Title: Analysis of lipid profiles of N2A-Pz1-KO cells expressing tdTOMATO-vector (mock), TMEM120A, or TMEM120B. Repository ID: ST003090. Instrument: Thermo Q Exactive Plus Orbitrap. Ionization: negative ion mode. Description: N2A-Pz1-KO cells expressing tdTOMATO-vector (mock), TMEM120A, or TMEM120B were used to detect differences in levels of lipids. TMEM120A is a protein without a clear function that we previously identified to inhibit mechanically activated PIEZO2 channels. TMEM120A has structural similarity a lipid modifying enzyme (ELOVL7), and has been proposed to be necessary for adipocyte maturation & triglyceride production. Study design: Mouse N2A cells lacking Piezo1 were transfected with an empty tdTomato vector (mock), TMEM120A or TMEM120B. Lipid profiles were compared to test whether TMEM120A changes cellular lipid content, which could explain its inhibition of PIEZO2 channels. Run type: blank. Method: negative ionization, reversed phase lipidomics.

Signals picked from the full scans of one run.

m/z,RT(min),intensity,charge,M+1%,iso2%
512.9848,16.54,1.8e4,-,-,-
481.0213,16.54,1.7e4,-,-,-
423.9146,16.55,2.2e4,-,-,-
320.9968,16.55,2.1e4,-,-,-
300.9734,16.55,1.9e4,-,-,-
257.1030,16.55,1.8e4,-,-,-
371.9050,16.56,1.9e4,-,-,-
469.2028,16.56,1.7e4,-,-,-
261.0380,16.57,1.8e4,-,-,-
228.2049,16.58,4.0e4,-,-,-
243.1237,16.58,2.8e4,-,-,-
227.1289,16.58,2.5e4,-,-,-
340.9340,16.58,2.2e4,-,-,-
411.1648,16.59,1.8e4,-,-,-
245.1029,16.59,1.8e4,-,-,-
278.1842,16.60,4.4e4,-,-,-
320.9015,16.60,2.3e4,-,-,-
257.9473,16.60,2.3e4,-,-,-
211.0975,16.60,5.8e4,-,-,-
290.0344,16.60,2.1e4,-,-,-
301.2171,16.60,2.1e4,-,-,-
359.1837,16.61,2.6e4,-,-,-
304.9712,16.61,2.2e4,-,-,-
279.1271,16.61,2.2e4,-,-,-
654.8864,16.61,2.1e4,-,-,-
368.2416,16.62,3.9e4,-,-,-
202.9398,16.62,3.3e4,-,-,-
235.9791,16.62,2.1e4,-,-,-
429.1538,16.62,2.1e4,-,-,-
269.1757,16.62,1.8e4,-,-,-
371.0164,16.62,1.8e4,-,-,-
380.7973,16.63,2.5e4,-,-,-
286.2022,16.63,2.4e4,-,-,-
375.9847,16.63,2.2e4,-,-,-
433.0447,16.63,2.1e4,-,-,-
241.9832,16.63,1.8e4,-,-,-
327.1908,16.63,1.8e4,-,-,-
409.4048,16.63,1.8e4,-,-,-
773.8142,16.64,4.2e4,-,-,-
771.7981,16.64,2.1e4,-,-,-
230.8694,16.64,2.0e4,-,-,-
240.0235,16.64,1.9e4,-,-,-
202.0288,16.64,1.8e4,-,-,-
498.9694,16.65,2.7e4,-,-,-
241.9866,16.65,2.1e4,-,-,-
217.1081,16.65,2.0e4,-,-,-
563.2576,16.65,2.0e4,-,-,-
289.0340,16.66,6.4e4,-,-,-
295.2276,16.66,2.3e4,-,-,-
237.8613,16.66,1.9e4,-,-,-
201.9575,16.66,1.7e4,-,-,-
315.1810,16.66,1.7e4,-,-,-
383.1746,16.66,1.7e4,-,-,-
787.8298,16.66,6.2e4,1,62,-
785.8137,16.66,3.3e4,1,58,-
368.3612,16.66,2.7e4,-,-,-
285.2070,16.66,2.5e4,-,-,-
212.9883,16.66,2.5e4,-,-,-
313.1752,16.66,1.9e4,-,-,-
209.0794,16.66,1.8e4,-,-,-
426.8890,16.66,1.8e4,-,-,-
348.1540,16.66,1.7e4,-,-,-
593.0600,16.67,2.3e4,-,-,-
257.1393,16.67,2.2e4,-,-,-
313.1914,16.67,1.9e4,-,-,-
301.1655,16.67,1.8e4,-,-,-
243.0360,16.68,1.9e4,-,-,-
233.1030,16.69,5.2e4,-,-,-
343.1759,16.69,2.2e4,-,-,-
280.2362,16.69,1.8e4,-,-,-
626.8917,16.70,2.4e4,-,-,-
264.8801,16.70,2.3e4,-,-,-
344.1274,16.70,1.9e4,-,-,-
231.1237,16.70,1.7e4,-,-,-
624.9192,16.71,6.2e4,-,-,-
444.9726,16.71,2.6e4,-,-,-
283.2279,16.71,2.2e4,-,-,-
206.9423,16.71,1.9e4,-,-,-
370.0334,16.71,1.8e4,-,-,-
774.8172,16.72,2.7e4,-,-,-
303.9723,16.72,2.1e4,-,-,-
429.0535,16.73,7.2e4,-,-,-
432.0128,16.73,2.3e4,-,-,-
314.0601,16.73,2.0e4,-,-,-
551.0317,16.73,1.9e4,-,-,-
408.1904,16.73,1.9e4,-,-,-
348.9656,16.73,1.9e4,-,-,-
214.1448,16.73,1.8e4,-,-,-
468.2815,16.73,1.8e4,-,-,-
239.0954,16.73,5.1e4,-,-,-
213.0152,16.73,2.2e4,-,-,-
241.9866,16.73,2.1e4,-,-,-
216.8802,16.73,2.0e4,-,-,-
374.8795,16.74,2.5e4,-,-,-
223.0282,16.74,1.8e4,-,-,-
293.1756,16.75,4.5e4,-,-,-
434.8647,16.76,2.2e4,-,-,-
489.9871,16.76,1.9e4,-,-,-
432.8380,16.77,2.0e4,-,-,-
240.0235,16.77,2.0e4,-,-,-
313.0610,16.77,1.8e4,-,-,-
242.9800,16.78,2.2e4,-,-,-
264.0301,16.78,2.2e4,-,-,-
273.1343,16.78,1.8e4,-,-,-
298.2467,16.79,2.0e4,-,-,-
241.1082,16.79,4.4e4,-,-,-
267.2328,16.79,3.7e4,-,-,-
423.2256,16.79,2.8e4,-,-,-
407.0067,16.79,1.8e4,-,-,-
433.0446,16.80,2.4e4,-,-,-
249.1496,16.80,2.1e4,-,-,-
802.8480,16.80,1.8e4,-,-,-
397.1492,16.80,1.7e4,-,-,-
383.3164,16.81,2.1e4,-,-,-
285.9501,16.81,2.1e4,-,-,-
493.8659,16.81,1.9e4,-,-,-
432.0500,16.81,1.8e4,-,-,-
708.8959,16.81,1.8e4,-,-,-
203.0925,16.81,1.7e4,-,-,-
259.1185,16.82,2.0e4,-,-,-
260.9993,16.83,3.4e4,-,-,-
209.0794,16.83,2.7e4,-,-,-
346.8830,16.83,2.4e4,-,-,-
468.2470,16.84,6.6e4,-,-,-
239.0955,16.84,4.7e4,-,-,-
299.2589,16.84,3.3e4,-,-,-
529.2729,16.84,2.3e4,-,-,-
264.0301,16.84,1.9e4,-,-,-
213.1132,16.85,2.9e4,-,-,-
411.3477,16.85,2.1e4,-,-,-
248.0799,16.85,2.1e4,-,-,-
236.9467,16.85,1.9e4,-,-,-
626.8917,16.85,1.9e4,-,-,-
206.9423,16.85,1.8e4,-,-,-
394.9756,16.85,1.7e4,-,-,-
1053.8871,16.85,3.2e4,1,62,-
341.2226,16.85,2.6e4,-,-,-
503.2054,16.85,2.3e4,-,-,-
309.2797,16.85,2.2e4,-,-,-
283.1551,16.85,2.0e4,-,-,-
625.9176,16.85,1.9e4,-,-,-
235.8641,16.85,1.9e4,-,-,-
320.9967,16.85,1.8e4,-,-,-
207.0123,16.85,1.7e4,-,-,-
289.0304,16.86,6.7e4,-,-,-
548.9126,16.86,2.2e4,-,-,-
318.9740,16.86,2.0e4,-,-,-
627.9481,16.86,2.0e4,-,-,-
327.2538,16.86,1.9e4,-,-,-
694.9578,16.86,1.9e4,-,-,-
321.2102,16.86,1.7e4,-,-,-
596.0347,16.86,1.7e4,-,-,-
377.2694,16.87,3.6e4,-,-,-
323.2201,16.87,2.6e4,-,-,-
400.2548,16.88,2.4e4,-,-,-
239.0244,16.88,2.0e4,-,-,-
467.0057,16.89,3.8e4,-,-,-
569.0159,16.89,1.8e4,-,-,-
213.0148,16.90,2.1e4,-,-,-
286.2022,16.90,2.1e4,-,-,-
213.0768,16.91,2.3e4,-,-,-
264.1604,16.91,2.3e4,-,-,-
379.2519,16.91,2.1e4,-,-,-
429.9687,16.91,2.0e4,-,-,-
405.9242,16.92,2.4e4,-,-,-
317.2502,16.92,1.9e4,-,-,-
801.8449,16.92,2.5e4,-,-,-
303.9723,16.92,1.8e4,-,-,-
409.0667,16.94,2.6e4,-,-,-
273.0979,16.94,2.0e4,-,-,-
227.1289,16.95,2.6e4,-,-,-
248.0800,16.96,3.3e4,-,-,-
299.2225,16.96,3.3e4,-,-,-
403.9271,16.96,3.0e4,-,-,-
429.8767,16.96,2.7e4,-,-,-
775.6148,16.96,2.2e4,-,-,-
285.2069,16.96,2.0e4,-,-,-
407.2832,16.96,1.9e4,-,-,-
536.9931,16.96,1.8e4,-,-,-
624.9556,16.96,1.7e4,-,-,-
319.8641,16.97,2.6e4,-,-,-
569.0158,16.97,2.3e4,-,-,-
261.0025,16.97,2.3e4,-,-,-
286.9275,16.97,2.0e4,-,-,-
234.1580,16.97,1.9e4,-,-,-
301.2171,16.97,1.8e4,-,-,-
371.9050,16.98,2.0e4,-,-,-
200.9609,16.98,1.9e4,-,-,-
455.0132,16.98,1.8e4,-,-,-
788.9769,16.99,2.8e4,-,-,-
425.3634,16.99,2.7e4,-,-,-
407.0067,16.99,2.1e4,-,-,-
431.8738,16.99,1.8e4,-,-,-
239.0919,16.99,1.7e4,-,-,-
215.1287,17.00,3.8e4,-,-,-
253.1446,17.00,3.4e4,-,-,-
487.9271,17.00,2.0e4,-,-,-
225.1859,17.00,2.0e4,-,-,-
649.9532,17.00,1.9e4,-,-,-
343.1759,17.00,1.8e4,-,-,-
